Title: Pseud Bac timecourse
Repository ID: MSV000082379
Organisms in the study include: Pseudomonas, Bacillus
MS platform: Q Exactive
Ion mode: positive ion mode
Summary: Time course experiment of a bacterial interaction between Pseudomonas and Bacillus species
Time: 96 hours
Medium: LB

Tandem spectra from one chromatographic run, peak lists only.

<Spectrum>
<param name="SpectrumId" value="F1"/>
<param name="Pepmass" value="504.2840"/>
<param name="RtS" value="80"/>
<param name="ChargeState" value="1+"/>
<mass>116.0707 229.1549 86.0966</mass>
<h>100 99 34</h>
</Spectrum>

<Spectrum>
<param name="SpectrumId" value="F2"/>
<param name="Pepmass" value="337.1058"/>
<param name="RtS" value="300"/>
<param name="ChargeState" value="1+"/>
<mass>337.1069 168.8958 262.9278 98.9867</mass>
<h>100 4 4 4</h>
</Spectrum>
